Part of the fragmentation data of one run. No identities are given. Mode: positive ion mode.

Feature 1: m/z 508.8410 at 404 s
short:
507.290 / 133.084 / 500.332 / 500.825 / 177.110 / 465.342 / 188.102 / 85.098 / 232.131 / 109.100 / 387.243 / 257.235 / 333.188
medium:
256.233 / 89.057 / 228.202
tall:
255.230 / 227.199

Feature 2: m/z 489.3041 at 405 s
short:
177.108 / 133.085 / 227.197 / 413.290 / 478.320 / 486.829 / 486.287 / 478.809 / 109.100 / 149.129 / 124.078 / 137.131 / 210.117 / 121.101 / 293.245 / 333.168 / 211.173
medium:
487.356 / 256.232 / 89.058
tall:
489.304 / 255.229

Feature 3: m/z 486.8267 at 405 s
short:
133.082 / 177.109 / 413.253 / 211.202 / 478.815 / 85.099 / 232.128 / 478.310 / 137.132 / 212.216 / 478.477 / 147.120 / 111.119
medium:
485.277 / 89.058 / 256.236
tall:
255.231

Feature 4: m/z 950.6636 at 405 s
short:
89.058 / 933.646 / 177.111 / 221.132 / 265.174 / 727.406
medium:
133.085 / 256.234
tall:
255.231 / 950.663

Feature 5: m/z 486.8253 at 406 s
short:
211.202 / 485.307 / 89.058 / 133.083 / 478.825 / 478.309 / 144.073 / 166.088 / 95.082 / 259.074 / 87.040 / 257.238 / 413.241 / 123.113
medium:
256.235 / 485.273
tall:
255.231

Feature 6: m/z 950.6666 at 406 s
short:
89.058 / 133.085 / 177.111 / 947.619 / 175.095 / 299.259 / 257.240 / 727.397
medium:
256.236
tall:
255.230 / 950.664

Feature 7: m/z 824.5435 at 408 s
short:
256.233 / 820.592 / 255.233 / 821.593 / 595.329 / 257.237
tall:
824.544

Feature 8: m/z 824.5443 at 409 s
short:
256.234 / 255.230 / 820.591 / 595.326 / 821.588 / 257.240
tall:
824.544

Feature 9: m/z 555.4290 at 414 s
short:
555.429 / 538.403 / 133.084 / 89.058
medium:
256.234 / 537.399
tall:
255.230

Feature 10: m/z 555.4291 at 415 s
short:
555.427 / 538.404 / 133.084 / 89.057
medium:
256.234 / 537.399
tall:
255.231

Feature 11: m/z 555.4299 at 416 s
short:
555.430 / 538.402 / 133.085 / 89.057
medium:
537.401 / 256.234
tall:
255.230

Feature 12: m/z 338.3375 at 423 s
medium:
86.095 / 107.081 / 268.290 / 145.103 / 221.044 / 319.282 / 336.253
tall:
338.335 / 114.091 / 97.099 / 321.314 / 214.872 / 193.186

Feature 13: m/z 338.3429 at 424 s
medium:
149.060 / 182.102 / 93.068 / 95.062 / 97.100 / 242.288 / 183.071 / 281.899 / 171.140 / 321.266 / 161.093 / 278.240 / 139.108 / 303.303 / 114.134 / 205.099 / 228.094
tall:
338.344 / 81.068 / 114.083

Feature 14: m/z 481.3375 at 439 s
short:
221.136 / 86.103 / 131.069 / 239.230 / 227.195 / 137.129 / 211.193 / 470.302 / 85.100 / 397.240 / 109.090 / 264.220 / 309.194 / 161.111 / 242.183
medium:
133.084 / 284.265 / 479.333 / 89.059 / 177.110 / 87.040
tall:
283.261

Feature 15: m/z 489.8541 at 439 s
short:
177.103 / 285.270 / 421.237 / 283.166 / 416.261 / 124.078 / 144.074 / 123.115 / 89.058 / 188.099 / 487.342 / 160.910 / 172.144 / 87.045 / 255.234 / 296.290 / 250.159
medium:
284.267 / 488.294 / 133.084 / 171.139
tall:
283.262

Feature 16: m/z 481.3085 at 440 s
short:
239.235 / 479.333 / 221.139 / 155.106 / 95.085 / 240.235 / 87.041 / 285.273 / 283.170 / 265.166 / 117.090 / 222.144 / 243.145
medium:
133.084 / 284.265 / 177.112 / 89.058
tall:
481.308 / 283.262

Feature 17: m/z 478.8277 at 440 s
short:
89.058 / 239.236 / 175.096 / 470.311 / 107.068 / 155.111 / 199.091 / 422.318 / 221.224 / 95.083 / 93.871 / 285.276 / 460.372 / 81.069 / 254.136 / 292.187 / 83.086 / 152.056
medium:
284.266 / 177.110 / 133.082
tall:
283.261

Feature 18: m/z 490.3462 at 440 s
short:
177.112 / 171.135 / 81.069 / 90.061 / 95.083 / 109.099 / 155.179 / 97.100 / 190.119 / 415.349 / 156.103 / 199.088 / 309.176 / 144.069 / 221.133 / 353.216
medium:
89.057 / 488.292 / 284.266 / 488.801 / 133.084
tall:
283.261

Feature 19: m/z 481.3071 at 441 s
short:
284.266 / 89.056 / 133.083 / 177.111 / 239.235 / 470.320 / 87.041 / 479.330 / 166.084 / 81.067 / 221.134 / 478.812 / 265.159 / 171.136 / 155.096 / 283.192
tall:
481.306 / 283.262

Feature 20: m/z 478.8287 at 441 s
short:
239.233 / 177.111 / 470.324 / 144.075 / 102.064 / 123.114 / 283.207 / 178.112 / 175.098 / 199.127 / 351.204 / 386.085 / 467.841 / 267.169 / 281.241
medium:
89.058 / 284.264 / 133.084
tall:
283.262

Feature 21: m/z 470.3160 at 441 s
short:
89.058 / 239.234 / 237.215 / 470.318 / 123.112 / 255.139 / 467.783 / 415.342 / 219.127 / 188.101 / 97.103 / 222.186 / 377.211 / 416.117 / 81.067 / 329.201 / 219.101 / 82.067 / 117.081
medium:
284.262 / 133.085
tall:
283.263

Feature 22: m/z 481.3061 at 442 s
short:
133.083 / 89.057 / 177.110 / 239.234 / 470.317 / 285.263 / 479.332 / 470.815 / 87.040 / 144.073 / 283.177
medium:
283.262 / 284.266
tall:
481.307

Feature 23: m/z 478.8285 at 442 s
short:
89.058 / 133.083 / 177.110 / 144.075 / 239.240 / 155.097 / 85.101 / 240.236 / 351.187 / 470.308 / 285.265 / 212.125 / 327.292 / 166.083 / 113.061 / 210.118 / 87.038 / 99.114 / 468.334
medium:
284.266
tall:
283.262

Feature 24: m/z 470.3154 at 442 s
short:
283.225 / 95.088 / 241.155 / 289.282 / 399.269 / 467.386 / 89.058 / 217.955 / 240.168 / 140.856 / 285.264 / 177.113 / 134.086 / 422.229 / 467.296 / 351.195 / 85.099
medium:
470.315 / 284.264 / 133.086 / 239.238
tall:
283.262

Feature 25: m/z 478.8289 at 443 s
short:
89.057 / 239.234 / 177.115 / 333.188 / 137.131 / 221.139 / 283.164 / 221.222 / 444.085 / 171.136 / 415.220 / 470.822 / 265.164 / 267.163 / 283.305 / 155.096 / 256.236 / 285.279
medium:
255.230 / 284.267 / 133.086
tall:
283.262

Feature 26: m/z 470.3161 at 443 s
short:
109.097 / 239.245 / 285.265 / 89.059 / 287.179 / 82.068 / 151.144 / 283.302 / 256.090 / 298.180 / 427.405 / 81.070 / 403.770 / 171.114 / 438.260 / 85.096 / 95.083 / 453.336
medium:
470.320 / 144.074 / 284.266
tall:
283.260

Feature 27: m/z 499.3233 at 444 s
short:
496.809 / 284.260 / 239.235 / 95.083 / 199.167 / 497.350 / 113.094 / 496.314 / 89.058 / 321.276 / 497.299 / 177.107 / 155.142 / 230.179 / 271.176 / 219.233 / 276.161 / 283.077 / 362.219 / 360.244
medium:
283.262
tall:
499.324

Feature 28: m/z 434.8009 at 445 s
short:
155.094 / 179.174 / 239.235 / 190.988 / 277.078 / 251.071 / 301.140 / 417.271 / 175.090 / 272.022 / 377.263
medium:
255.234 / 133.084 / 109.100 / 81.071 / 95.084 / 281.180 / 85.098 / 335.242
tall:
283.258 / 98.983 / 89.057

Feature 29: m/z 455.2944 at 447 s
short:
146.089 / 452.527 / 283.248 / 281.959 / 143.102 / 199.170 / 135.117 / 214.960 / 244.049 / 333.203 / 87.031 / 376.121 / 207.210 / 453.326 / 333.175
medium:
98.982
tall:
455.300

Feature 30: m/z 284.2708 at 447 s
medium:
282.015
tall:
97.105 / 223.209 / 247.236 / 109.099 / 239.151 / 88.074 / 244.848 / 241.262

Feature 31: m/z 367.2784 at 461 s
short:
131.086 / 177.114 / 355.699 / 349.175 / 81.065 / 365.143 / 365.776 / 147.113 / 178.076 / 199.086 / 95.085 / 217.190 / 247.980 / 153.074 / 305.274 / 334.274 / 270.280 / 319.259
medium:
249.885 / 365.260 / 123.121
tall:
367.280

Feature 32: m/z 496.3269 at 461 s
medium:
283.262 / 494.564 / 219.124 / 166.086 / 284.266 / 89.057 / 127.148 / 390.335 / 237.225 / 85.099 / 337.236 / 143.943 / 210.119 / 221.131 / 255.236 / 113.129 / 123.114 / 283.183 / 117.084 / 352.202 / 98.963
tall:
496.333

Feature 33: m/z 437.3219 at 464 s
short:
267.174 / 201.151 / 225.189 / 295.896 / 203.128 / 99.030 / 151.096 / 98.951 / 230.000 / 157.100 / 81.066 / 435.311
medium:
98.981
tall:
437.323

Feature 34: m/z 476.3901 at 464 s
short:
140.962 / 419.225 / 363.174 / 473.271 / 473.297 / 459.220 / 327.196 / 435.305 / 459.329
medium:
459.363 / 283.263 / 98.983 / 474.319 / 310.278 / 474.364
tall:
309.275

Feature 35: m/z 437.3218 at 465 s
short:
100.987 / 375.801 / 267.169 / 435.306 / 133.082 / 435.780 / 238.120 / 365.306 / 116.993 / 285.270 / 292.268 / 395.259 / 81.067 / 147.108 / 235.078 / 85.099 / 219.002 / 227.207 / 214.009 / 421.174
tall:
437.321 / 98.982

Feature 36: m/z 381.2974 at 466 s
short:
379.285 / 326.866 / 229.217 / 296.766 / 240.234 / 376.009 / 320.144 / 261.145 / 365.295
medium:
338.339 / 303.310 / 183.110
tall:
381.295

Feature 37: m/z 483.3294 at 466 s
short:
481.266 / 480.548 / 199.090 / 87.040 / 442.225 / 97.059 / 480.300 / 391.179 / 481.539 / 481.199
medium:
483.335
tall:
481.350

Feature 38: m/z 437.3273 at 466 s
short:
116.997 / 100.980 / 267.170 / 435.316 / 435.254 / 80.970 / 133.083 / 377.266 / 297.277 / 435.362 / 317.201 / 366.183
tall:
437.324 / 98.983

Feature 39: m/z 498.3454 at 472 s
short:
495.314 / 221.144 / 124.075 / 200.121 / 312.261 / 95.085 / 93.048 / 371.221 / 143.103 / 80.052 / 87.044 / 458.309 / 117.089 / 131.070
medium:
133.084 / 89.056 / 177.108 / 498.341 / 495.819 / 495.571
tall:
311.293 / 312.299

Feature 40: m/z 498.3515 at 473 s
short:
495.573 / 221.138 / 171.136 / 134.081 / 325.203 / 204.154 / 283.181 / 80.053 / 87.041 / 178.119 / 496.823 / 199.120 / 496.273
medium:
133.083 / 312.297 / 498.352 / 89.055 / 496.320 / 177.112
tall:
311.294 / 495.323 / 495.823

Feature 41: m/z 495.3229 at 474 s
short:
155.098 / 199.129 / 283.171 / 227.208 / 221.138 / 80.054 / 171.137 / 267.263 / 134.075 / 397.238
medium:
133.084 / 89.057 / 312.297 / 177.110
tall:
495.323 / 311.292

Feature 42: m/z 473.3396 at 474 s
short:
102.062 / 134.086 / 177.112 / 265.156 / 131.073 / 199.165 / 109.103 / 155.102 / 163.148 / 172.142 / 199.142 / 470.351 / 85.101 / 158.019 / 228.205
medium:
133.083 / 312.299 / 471.329 / 171.133 / 227.199
tall:
311.294 / 89.057

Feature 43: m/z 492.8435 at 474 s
short:
221.136 / 177.111 / 267.267 / 227.203 / 199.129 / 297.274 / 351.203 / 265.174 / 121.102 / 144.076 / 95.082 / 353.203 / 377.214 / 343.245 / 353.245 / 375.300 / 168.107 / 99.112
medium:
312.297 / 89.059 / 133.083
tall:
311.294

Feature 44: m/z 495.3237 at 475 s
short:
89.058 / 267.267 / 98.981 / 87.042 / 221.137 / 155.097 / 313.299 / 435.362 / 131.067 / 188.100 / 311.244 / 268.276 / 111.118 / 81.067 / 387.263 / 492.381
medium:
312.295 / 133.084 / 177.110
tall:
495.322 / 311.293

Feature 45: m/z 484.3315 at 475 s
short:
267.270 / 377.214 / 85.099 / 311.237 / 177.110 / 133.083 / 99.117 / 482.359 / 313.299 / 125.134 / 429.246 / 95.083 / 157.123 / 262.261 / 475.234 / 268.267 / 81.029 / 111.117
medium:
312.289 / 481.349 / 89.056
tall:
311.293

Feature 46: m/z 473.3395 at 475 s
short:
87.042 / 90.063 / 219.120 / 313.305 / 95.080 / 193.082 / 267.267 / 405.288 / 155.097 / 102.065 / 189.103 / 111.115 / 98.981
medium:
133.083 / 312.292 / 177.111 / 227.199 / 471.327 / 89.058 / 171.137 / 470.354
tall:
311.294

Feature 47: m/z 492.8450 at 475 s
short:
177.112 / 221.137 / 267.260 / 95.085 / 484.330 / 134.084 / 166.093 / 227.202 / 81.061 / 171.141 / 309.179 / 484.249 / 122.062 / 297.280 / 102.062 / 254.139 / 265.169 / 313.300
medium:
312.296 / 133.081 / 89.057
tall:
311.292

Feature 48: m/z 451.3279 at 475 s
short:
312.297 / 171.142 / 178.109 / 107.067 / 267.167 / 116.993 / 223.150 / 219.122 / 183.168 / 125.130 / 135.086 / 137.006
medium:
133.082 / 89.056 / 177.112 / 221.140 / 227.201 / 98.983 / 175.093 / 309.192 / 155.101
tall:
311.295

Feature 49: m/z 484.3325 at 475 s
short:
89.059 / 267.265 / 249.263 / 83.090 / 481.259 / 313.301 / 188.098 / 464.405 / 81.068 / 97.102 / 481.360 / 482.409 / 185.133 / 227.195 / 232.128 / 422.268 / 165.164 / 322.224 / 482.354
medium:
312.297 / 133.082
tall:
311.293

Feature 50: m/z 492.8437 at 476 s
short:
221.142 / 87.041 / 98.985 / 484.336 / 185.044 / 249.243 / 228.189 / 357.153 / 171.143 / 267.270 / 188.104 / 102.063 / 311.183 / 277.826 / 95.083 / 199.118 / 312.259
medium:
312.298 / 177.111 / 133.083 / 89.058
tall:
311.294

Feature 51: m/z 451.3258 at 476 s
short:
183.170 / 268.279 / 449.177 / 90.906 / 151.095 / 314.299 / 243.141 / 123.115 / 155.098 / 318.194 / 80.054 / 267.188 / 311.204 / 267.270 / 109.101 / 111.117
medium:
133.083 / 227.200 / 89.056 / 312.297 / 177.111
tall:
311.291

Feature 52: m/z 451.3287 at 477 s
short:
111.116 / 267.277 / 171.139 / 199.126 / 134.089 / 311.255 / 227.198 / 109.068 / 183.171 / 265.162 / 312.237 / 260.177 / 149.084 / 216.167 / 376.111 / 96.088
medium:
312.295 / 133.083 / 89.058 / 155.095 / 177.110
tall:
311.295

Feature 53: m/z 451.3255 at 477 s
short:
448.811 / 146.090 / 364.265 / 267.275 / 168.099 / 313.292 / 95.083 / 177.071 / 448.213 / 449.297 / 215.214 / 433.283 / 311.194
medium:
133.083 / 177.115 / 97.099 / 221.138 / 124.080 / 172.140 / 134.094
tall:
311.295 / 312.297

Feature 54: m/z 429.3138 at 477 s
short:
199.127 / 109.105 / 239.141 / 312.301 / 429.317 / 371.219 / 109.092 / 312.277 / 324.330 / 283.258
medium:
133.081 / 427.300 / 227.205 / 171.136 / 137.128 / 177.109 / 267.255 / 427.339 / 85.099
tall:
311.292 / 89.058

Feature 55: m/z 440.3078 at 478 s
medium:
98.983 / 267.267 / 312.296 / 437.887 / 210.112 / 315.178 / 227.187 / 89.058 / 162.904 / 437.537 / 93.945 / 177.159 / 284.176 / 175.115 / 210.936 / 190.972 / 133.081 / 394.024 / 424.210
tall:
311.289 / 438.501

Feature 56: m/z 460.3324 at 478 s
short:
227.202 / 229.206 / 90.060 / 369.098 / 267.262 / 458.808 / 458.352 / 97.102 / 122.065 / 89.059 / 204.985 / 377.191 / 235.123 / 179.110 / 195.116 / 312.270 / 254.140
medium:
283.264 / 458.268 / 312.312 / 457.288
tall:
311.296

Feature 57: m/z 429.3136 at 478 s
short:
267.268 / 312.948 / 270.323 / 265.178 / 99.118 / 249.259 / 427.773 / 97.099 / 313.303 / 327.213 / 175.082 / 165.094 / 184.130 / 191.103
medium:
133.083 / 137.130 / 177.112 / 312.297 / 89.056 / 427.306 / 171.134
tall:
311.293

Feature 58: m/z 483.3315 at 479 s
short:
173.152 / 81.030 / 347.282 / 332.104 / 481.156 / 205.061 / 481.558 / 288.064 / 133.083 / 465.408 / 429.267 / 466.329 / 481.192 / 443.339
medium:
311.295 / 431.750 / 455.184 / 171.135 / 185.123 / 481.264
tall:
483.334

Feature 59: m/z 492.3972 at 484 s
short:
413.310 / 163.093 / 119.069 / 313.301 / 283.266 / 157.117 / 209.094 / 459.364 / 133.083 / 476.360 / 406.135 / 475.354 / 311.069
medium:
312.310
tall:
311.292

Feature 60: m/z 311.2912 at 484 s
short:
88.074 / 218.022 / 227.087 / 149.134 / 259.227 / 234.012 / 81.070 / 109.099 / 309.127 / 83.083 / 97.097 / 309.264 / 270.268 / 129.126
tall:
311.293

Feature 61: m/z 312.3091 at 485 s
medium:
305.166 / 149.102 / 97.099 / 132.089 / 310.322 / 216.008 / 88.074 / 113.076 / 191.175
tall:
270.282

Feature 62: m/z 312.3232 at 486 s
short:
95.087 / 222.895 / 158.152 / 274.832 / 85.098 / 240.189 / 270.313 / 310.302
tall:
312.324

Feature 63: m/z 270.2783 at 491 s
short:
85.099 / 83.083 / 111.116 / 188.922 / 254.242
tall:
270.276

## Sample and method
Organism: Homo sapiens
MS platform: maXis
Study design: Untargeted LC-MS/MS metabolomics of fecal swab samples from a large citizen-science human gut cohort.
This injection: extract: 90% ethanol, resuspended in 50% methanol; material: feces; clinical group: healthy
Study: AmericanGut3K dataset
Tags: Fecal
